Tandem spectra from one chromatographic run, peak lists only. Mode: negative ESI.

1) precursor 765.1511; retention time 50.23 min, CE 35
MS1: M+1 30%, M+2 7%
        Mass    Abundance
    617.2854           16
    635.3320            4
    677.1438          100
    720.8523            5

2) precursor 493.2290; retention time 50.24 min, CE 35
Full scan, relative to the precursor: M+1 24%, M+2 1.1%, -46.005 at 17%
        Mass    Abundance
    447.2821          100

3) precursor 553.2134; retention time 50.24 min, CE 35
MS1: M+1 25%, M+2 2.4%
        Mass    Abundance
    374.0046            2
    465.3281            2
    473.2413            3
    478.3309           11
    494.5544            4
    510.3571          100
    522.3433           50
    533.5654            4
    536.0429            5
    539.0402            3

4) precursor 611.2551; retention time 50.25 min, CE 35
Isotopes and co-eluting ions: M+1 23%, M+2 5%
        Mass    Abundance
    467.3282          100
    468.3693           19
    509.2945           51
    510.3140           13
    549.3580           10
    550.2895            2

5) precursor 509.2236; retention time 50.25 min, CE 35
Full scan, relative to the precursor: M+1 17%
        Mass    Abundance
    157.0118           11
    160.9814            3
    175.0274           14
    223.2218            9
    241.2252           14
    255.1826            3
    267.1865           10
    273.1757            3
    285.2750            4
    291.1675           33
    329.2152           34
    331.2825            9
    347.1938            5
    387.3871            9
    391.4106           10
    403.1796            2
    405.3213           93
    423.2404           27
    431.2943            3
    447.2079            8
    449.2596          100
    463.1939            7
    465.2783           27
    467.3702           85
    473.2572            3
    491.2119           49

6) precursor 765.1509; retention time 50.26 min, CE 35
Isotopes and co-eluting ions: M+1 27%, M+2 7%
        Mass    Abundance
    617.3102           15
    635.2815            4
    677.1445          100
    721.0125            4

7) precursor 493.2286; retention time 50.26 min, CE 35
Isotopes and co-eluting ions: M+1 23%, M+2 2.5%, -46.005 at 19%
        Mass    Abundance
    447.2440          100

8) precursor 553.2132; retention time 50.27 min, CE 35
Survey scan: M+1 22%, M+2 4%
        Mass    Abundance
    172.9833            9
    187.1338            3
    284.0513            3
    378.0298            4
    399.0464            7
    436.1893            5
    466.4877            6
    470.0676            7
    472.1650            5
    493.4649            2
    498.0677            3
    510.2993          100
    510.9053            6
    517.0624           12
    522.2023           81
    524.4103            8
    536.1567            4
    539.2473            6

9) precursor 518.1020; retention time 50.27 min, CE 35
        Mass    Abundance
    227.2316           27
    269.1030            6
    270.1039           12
    271.3210           28
    299.1490           13
    300.0889           12
    312.3088           66
    314.2487           24
    315.1367            7
    337.0506           13
    339.1613           36
    348.2629            6
    354.2318            6
    357.2729           10
    382.2205           12
    388.3073            4
    395.4869           20
    413.2912           30
    414.2204           27
    416.9528           16
    426.2125           10
    446.3325           36
    459.2395           42
    471.3051           42
    472.3969           51
    473.3580          100
    475.3680           14
    500.4832            9

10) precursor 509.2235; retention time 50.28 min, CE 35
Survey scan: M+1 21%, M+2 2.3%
        Mass    Abundance
    161.0687            6
    174.9925            9
    192.9252            2
    223.1237           11
    241.1891           11
    285.0420            4
    291.2076           29
    329.1931           38
    337.1515            2
    341.0938            2
    369.3645            2
    387.2812           10
    391.3652            6
    405.2833           75
    423.3773           18
    429.3642            3
    431.2870            2
    446.6650            3
    447.4405            3
    449.3806           73
    463.5352            3
    465.3038           18
    467.2988          100
    491.3143           42

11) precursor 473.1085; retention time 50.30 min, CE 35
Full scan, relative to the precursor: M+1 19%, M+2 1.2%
        Mass    Abundance
    268.0878           37
    269.0992          100
    270.0840            5
    311.1784            8
    413.1992            5

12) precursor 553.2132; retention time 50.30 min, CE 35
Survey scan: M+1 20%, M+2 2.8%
        Mass    Abundance
    245.1920            5
    267.1293           14
    284.1527           11
    329.0833            5
    346.7084           14
    355.0643            5
    377.4503           19
    396.4310           10
    399.1765           26
    400.4562           13
    425.2272            6
    429.4730            9
    435.2919            9
    438.2176           30
    464.3085           13
    478.5714           22
    482.5723           11
    483.5060            7
    492.3995            4
    510.1486           56
    518.4339           14
    522.2526          100
    531.7768           14
    536.5029           45
    545.3876           62

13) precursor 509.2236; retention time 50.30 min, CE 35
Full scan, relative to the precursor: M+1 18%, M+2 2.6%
        Mass    Abundance
    157.0580            4
    160.9367            3
    173.0733            4
    175.0298           12
    223.2348            8
    241.2796            9
    285.2291            3
    291.2362           41
    303.1368            3
    329.1949           45
    379.1918            2
    387.2217            9
    391.3874            8
    400.6612            2
    405.2854           78
    423.3308           10
    446.3258            3
    447.1509            4
    449.3617          100
    465.2017           18
    467.2655           95
    473.2279            5
    490.2837           11
    491.2430           39

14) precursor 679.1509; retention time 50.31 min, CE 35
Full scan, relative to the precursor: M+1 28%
        Mass    Abundance
    293.2278            3
    299.1643            4
    502.9684            3
    559.0904            2
    563.2963            3
    576.3192            5
    577.3300            2
    586.5587            3
    599.4577            2
    600.2477            3
    602.5198            8
    603.4551            3
    616.6136            5
    618.1459           66
    619.3593           23
    628.3445            7
    635.2464          100
    636.3373           12
    637.4287           20
    643.4653            2
    646.3365           58
    647.4644           12
    649.4037            3
    660.2703           17
    661.4605           37

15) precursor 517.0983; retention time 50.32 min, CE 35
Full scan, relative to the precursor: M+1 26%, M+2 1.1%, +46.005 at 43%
        Mass    Abundance
    201.0013            8
    253.0820            9
    268.9843           29
    294.0361            6
    308.2972           10
    337.3159            3
    351.0763            7
    382.4513            3
    383.9539            2
    387.0324            3
    399.2435            5
    413.3217           14
    453.3116            5
    469.6595            6
    471.3948           38
    473.2609          100
    474.4213            4
    498.8727           17
    500.4371            5
    502.2651           18

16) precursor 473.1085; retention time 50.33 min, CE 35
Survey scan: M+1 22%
        Mass    Abundance
    268.0576           37
    269.0821          100
    270.0854            5
    283.0984            2
    311.1333            8
    341.1187            2
    413.1409            6

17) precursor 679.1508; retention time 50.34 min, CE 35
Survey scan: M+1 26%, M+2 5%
        Mass    Abundance
    300.0843            4
    341.4063            5
    503.5218           16
    520.9803            9
    535.0626            7
    575.5970            5
    576.3005           14
    577.3144            8
    585.4969            5
    586.2737           10
    600.2536            5
    601.4444           11
    602.4330            8
    604.4921            4
    617.2917            8
    618.2938           95
    619.4228           39
    628.4540           10
    635.2337           46
    636.2216           38
    637.1723           19
    643.6603            6
    646.4133          100
    647.3738           15
    648.7236            5
    649.5500            6
    660.2617           39
    661.5319           76

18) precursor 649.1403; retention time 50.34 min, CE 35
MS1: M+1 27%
        Mass    Abundance
    354.9054           12
    450.3265            7
    454.9227           14
    467.4008           13
    468.1733           11
    469.3209            8
    472.3780           16
    473.2534           73
    473.9127            6
    479.2742            9
    487.4322           18
    505.3947           34
    506.3004           20
    508.1310           10
    553.6099            8
    559.2648            6
    576.2429            8
    582.4763            6
    588.9353           23
    589.9493           14
    590.7115            8
    592.4832            5
    605.2837            9
    608.2633           11
    613.5161           23
    614.2570           15
    631.2417          100
    632.4727           26

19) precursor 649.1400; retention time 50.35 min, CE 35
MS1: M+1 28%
        Mass    Abundance
    271.1899            6
    454.2924            5
    463.1432            8
    471.9305           21
    473.3734           31
    505.3176           21
    506.6505            7
    508.0848            7
    517.1899           13
    523.3395            7
    524.1855            7
    555.4500            5
    569.2225            5
    571.3738            8
    575.3565            7
    585.6748           13
    586.3488           18
    587.4948           19
    588.3012           24
    589.3240           43
    603.2706            8
    604.2133           15
    605.2681          100
    606.3096           32
    607.3990           49
    613.0936           38
    630.4537           89
    631.3339           90

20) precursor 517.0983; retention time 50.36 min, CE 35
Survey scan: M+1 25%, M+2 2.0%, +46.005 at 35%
        Mass    Abundance
    163.0741            8
    174.8409           47
    261.8937           23
    269.1952           54
    270.2903           20
    275.0270           19
    293.2294           16
    312.3765           41
    318.3521            9
    335.1761           80
    337.2277            7
    355.1364            6
    384.2278           45
    413.3504           78
    417.4636           21
    441.6508           19
    451.1214            8
    456.3536           37
    461.0990           13
    471.3375           36
    472.7401           52
    473.3507          100
    480.6825           10
    481.5364           10
    487.3313           58
    488.2968           57
    502.1841            7

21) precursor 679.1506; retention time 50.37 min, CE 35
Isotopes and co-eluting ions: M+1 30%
        Mass    Abundance
    503.3619            2
    576.3377            3
    577.1055            2
    618.2993           14
    619.3361            7
    628.1775            2
    635.2238          100
    636.3044            6
    637.4050            8
    646.3635           16
    647.3304            2
    660.3674            5
    661.4924            8

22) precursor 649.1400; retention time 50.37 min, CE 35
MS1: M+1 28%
        Mass    Abundance
    299.9519            4
    318.8065            5
    345.3064            9
    396.3644            4
    467.4552            6
    472.3421            9
    473.5126           99
    474.3458           12
    505.4313            5
    506.3543           11
    524.3113           17
    531.2583            7
    570.3372           14
    572.6139            6
    587.4359           12
    590.2941           11
    595.5969            5
    604.5679            4
    605.5258            5
    606.2327           11
    607.2541            4
    608.4493           10
    613.4124           25
    614.5252           11
    621.3445            4
    631.2946          100
    632.4897           29
    635.9364            5

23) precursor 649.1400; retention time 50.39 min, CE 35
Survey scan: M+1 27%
        Mass    Abundance
    191.9973            9
    337.3454           11
    353.3242           16
    457.5120           23
    463.3306           10
    467.1232           16
    471.7375           31
    472.3723           87
    473.2792           73
    502.9471            7
    505.2504           52
    524.0916           11
    547.0565           42
    563.8024           12
    569.5382            7
    575.2128           20
    587.1242           10
    588.2386           52
    589.3994           12
    603.3419            8
    604.7397           23
    605.5552           10
    606.2713            8
    607.0688           58
    609.9608            7
    613.6429           14
    630.3644           55
    631.3309          100

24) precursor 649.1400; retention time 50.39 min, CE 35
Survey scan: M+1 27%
        Mass    Abundance
    449.1638            8
    467.4252            9
    468.2195           10
    471.1259           14
    472.4155           10
    473.3809           99
    474.4240           20
    487.4015           12
    493.3261            6
    505.5245           21
    506.3793            9
    518.2463            8
    524.2108           10
    561.2957           12
    569.2357           16
    587.4203           16
    588.3018           20
    589.3820           24
    590.3148            7
    604.4756            9
    605.5191           11
    607.2404            9
    608.0873           16
    613.2313           14
    614.3824           32
    617.6477            9
    631.3505          100
    632.4503           31

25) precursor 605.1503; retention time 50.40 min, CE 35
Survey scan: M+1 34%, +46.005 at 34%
        Mass    Abundance
    269.0829          100
    311.1207            5
    443.2643            5
    473.2342           32
    545.3292           35
    563.2537           59

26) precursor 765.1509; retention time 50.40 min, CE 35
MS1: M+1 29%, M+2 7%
        Mass    Abundance
    618.2319           15
    636.3301            2
    677.2128           10
    678.1584          100
    680.2088            3
    721.3962            9
    722.1301            6
    735.2580            2
    747.9525            3

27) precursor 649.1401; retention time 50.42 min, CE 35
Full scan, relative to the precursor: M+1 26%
        Mass    Abundance
    299.2991           17
    378.3529            8
    389.1649           13
    454.0205            9
    455.0285           10
    460.4256           13
    467.4725           16
    468.5107           10
    472.3939           26
    473.3774          100
    477.5095           33
    487.1902           10
    523.9499           15
    568.5247            9
    569.2663           14
    575.3798           18
    587.6085           26
    588.3649           21
    589.3992           27
    591.3137           12
    604.2298           42
    605.2852           73
    606.5057           42
    616.9736            8
    619.1110           16
    630.0416           77
    630.6667           52
    631.4104           86

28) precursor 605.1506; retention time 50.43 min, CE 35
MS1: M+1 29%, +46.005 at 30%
        Mass    Abundance
    269.0824          100
    311.1391            6
    443.1492            5
    455.1718            2
    473.2234           31
    545.2235           32
    563.2482           58

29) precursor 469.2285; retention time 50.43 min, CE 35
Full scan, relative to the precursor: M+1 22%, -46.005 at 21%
        Mass    Abundance
    423.2466          100
    451.3617            2

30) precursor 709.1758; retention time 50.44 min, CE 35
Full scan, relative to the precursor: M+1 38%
        Mass    Abundance
    545.2292          100
    563.2673           12

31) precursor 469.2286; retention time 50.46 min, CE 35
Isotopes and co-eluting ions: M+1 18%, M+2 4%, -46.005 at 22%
        Mass    Abundance
    423.2794          100

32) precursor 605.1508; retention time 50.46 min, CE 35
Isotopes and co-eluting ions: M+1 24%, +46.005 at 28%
        Mass    Abundance
    269.1993          100
    311.1276            4
    443.1832            4
    455.1741            3
    473.2440           35
    545.2415           35
    563.2225           65

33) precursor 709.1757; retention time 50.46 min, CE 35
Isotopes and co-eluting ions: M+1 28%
        Mass    Abundance
    545.2404          100
    563.2520           12
    691.4191            2

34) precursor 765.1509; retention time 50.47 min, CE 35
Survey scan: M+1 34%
        Mass    Abundance
    404.0478            2
    423.3165            2
    563.2397            5
    576.2700            2
    618.1786           14
    636.2913            4
    677.4777           23
    678.2025          100
    692.5060            3
    704.3643            2
    721.7194           33
    748.2900           10

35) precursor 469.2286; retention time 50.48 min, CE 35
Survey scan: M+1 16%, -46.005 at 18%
        Mass    Abundance
    423.2562          100

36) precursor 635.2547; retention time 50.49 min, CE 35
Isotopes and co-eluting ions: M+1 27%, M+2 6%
        Mass    Abundance
    284.1607            5
    299.1263           24
    491.3647          100
    533.2996           53
    573.4468            9
    575.3185           10
    593.2073            7
    599.4080            2
    616.4186            3
    617.4947            4

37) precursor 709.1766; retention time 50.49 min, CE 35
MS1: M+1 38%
        Mass    Abundance
    269.1060            2
    545.2374          100
    563.2757           11

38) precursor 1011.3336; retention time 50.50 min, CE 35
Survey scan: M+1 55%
        Mass    Abundance
    416.9593            4
    459.3291            4
    473.3040            7
    493.4237          100
    494.5559            7
    495.3763            5
    515.5810            6
    516.8170            4
    517.4235            4
    523.4093            5
    577.4370            7
    631.4424            9
    657.1024            6
    693.3396           15
    696.5284            4
    806.2148            4
    835.4927           16
    912.6759            7
    948.6251            4
    950.6082            4
    961.6682            5
    965.7998            5
    966.4286           54
    967.4331           19
    975.5042            4
    979.5391            4
    992.3923            8
    993.4070            9

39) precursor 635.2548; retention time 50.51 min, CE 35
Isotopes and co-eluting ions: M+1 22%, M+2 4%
        Mass    Abundance
    284.0909            5
    299.1307           22
    473.1556            2
    491.3259          100
    533.2984           54
    573.4387           10
    575.1898            8
    593.1721            6
    617.4439            4

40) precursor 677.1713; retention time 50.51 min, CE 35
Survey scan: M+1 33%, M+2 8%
        Mass    Abundance
    299.0256            4
    575.1756            7
    600.4029            8
    601.3393            2
    617.3096           19
    633.2466          100
    635.2576           11
    644.2524           21
    645.4531            9

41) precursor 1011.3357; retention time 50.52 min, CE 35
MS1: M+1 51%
        Mass    Abundance
    459.3038            3
    473.3636            6
    493.3018          100
    494.2737           11
    506.4712            3
    515.3764            6
    516.5516            5
    517.2841            2
    534.7422            3
    537.4460            3
    577.3710            6
    589.5370            3
    602.3481            5
    693.2640           29
    736.1374            4
    751.4750            6
    834.8801            4
    835.5325           10
    837.4351            5
    848.3397            4
    931.4084            3
    948.4783            3
    949.3253            3
    951.7268            3
    966.4812           28
    967.5448            6
    974.0552            6
    979.2307            3

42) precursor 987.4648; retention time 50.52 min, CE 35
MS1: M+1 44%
        Mass    Abundance
    341.1931            3
    413.3510            3
    491.8663            3
    493.4243          100
    494.2983            9
    521.3556            3
    544.0427            4
    564.4869            3
    593.3694            5
    631.3210            3
    680.2402            3
    691.8141            2
    769.4645            3
    804.0522            3
    824.7531            3
    845.2590            5
    864.3920            7
    898.2224            7
    899.4314            3
    901.4268           10
    925.2872            3
    940.8806            2
    942.8403           11
    943.5509           11
    954.1470            4
    967.4192            6
    968.5559            5
    970.9280            2

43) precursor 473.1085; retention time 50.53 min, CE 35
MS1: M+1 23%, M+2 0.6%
        Mass    Abundance
    268.0862           29
    269.0842          100
    270.1724           16
    311.0602            6
    413.2147           33
    414.2094            8

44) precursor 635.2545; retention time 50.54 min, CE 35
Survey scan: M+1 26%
        Mass    Abundance
    284.1065            3
    299.0945           13
    491.3199          100
    533.3663           55
    573.3084           11
    575.2538            6
    593.3155            3
    617.4747            2

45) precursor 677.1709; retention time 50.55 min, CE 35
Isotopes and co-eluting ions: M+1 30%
        Mass    Abundance
    299.0992            3
    575.2510            4
    600.3715            7
    617.1944           13
    633.2399          100
    635.2685            9
    643.6389            2
    644.3096           17
    645.4127            7

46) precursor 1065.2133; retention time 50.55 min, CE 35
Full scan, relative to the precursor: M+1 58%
        Mass    Abundance
    335.3187           32
    411.4888            8
    591.8632            8
    595.7352           15
    598.7502           52
    615.4805            9
    633.3661           26
    695.5413           30
    721.4274           62
    737.2952           23
    738.5209           59
    741.7728           43
    753.5270           20
    813.2477            6
    817.7306           21
    889.6692           83
    979.4413           81
   1003.6570           68
   1033.4133           35
   1046.2239           55
   1047.6577          100

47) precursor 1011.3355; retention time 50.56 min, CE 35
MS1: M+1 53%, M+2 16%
        Mass    Abundance
    385.9686            3
    402.2599            8
    455.2518            3
    473.0761            3
    475.3374            3
    493.3779          100
    494.4731            7
    515.3682            3
    517.3644           16
    538.3687            4
    556.4370            6
    604.3710            3
    605.4022            5
    631.1831            4
    659.5135            4
    688.3336            5
    693.4077           37
    835.5524           21
    854.2737            4
    863.3206            3
    923.6139            3
    935.4264            5
    965.3340            4
    966.4226           83
    967.5245           20
    991.2639            6
    992.2212            6
    993.4343            5

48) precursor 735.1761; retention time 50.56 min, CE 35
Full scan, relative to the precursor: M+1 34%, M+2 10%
        Mass    Abundance
    547.1387            4
    559.3438            3
    611.3760            2
    647.2556           20
    673.3659           27
    690.6035           11
    691.2446          100
    716.3751            4
    717.4419            4

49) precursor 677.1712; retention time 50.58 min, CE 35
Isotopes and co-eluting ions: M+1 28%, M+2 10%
        Mass    Abundance
    299.2152            3
    575.3694            3
    600.4025            6
    617.3769           11
    633.2784          100
    635.2752            7
    644.2518           17
    645.3873            7

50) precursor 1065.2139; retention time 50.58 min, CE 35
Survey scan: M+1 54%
        Mass    Abundance
    449.6572           19
    563.2327            3
    589.6868            8
    596.7921           21
    609.4290           17
    619.1511           11
    625.4299           32
    631.4290           15
    632.5282           16
    633.6825           35
    651.5979           15
    671.6753            8
    677.5193            6
    717.4869            6
    746.1152           33
    769.0538           10
    771.5413            9
    871.1543           20
    871.8237            6
    889.4707          100
    912.3268           10
    933.7200            4
    939.7290           15
    979.3376           34
   1046.3958            6
   1047.5247           45

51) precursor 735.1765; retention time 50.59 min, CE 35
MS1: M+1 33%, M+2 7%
        Mass    Abundance
    547.3453            4
    647.1546            9
    673.1817           19
    690.5341            9
    691.2742          100
    717.2867            3

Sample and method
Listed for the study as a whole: Petroselinum crispum, blank sample
Instrument: LTQ-FT (Thermo Fisher Scientific)
Sample: tissue: shoot; cultivar: Paramount; treatment: cultivation shelf grown, 34S labeled
Data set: LC-MS analysis of parsley
Repository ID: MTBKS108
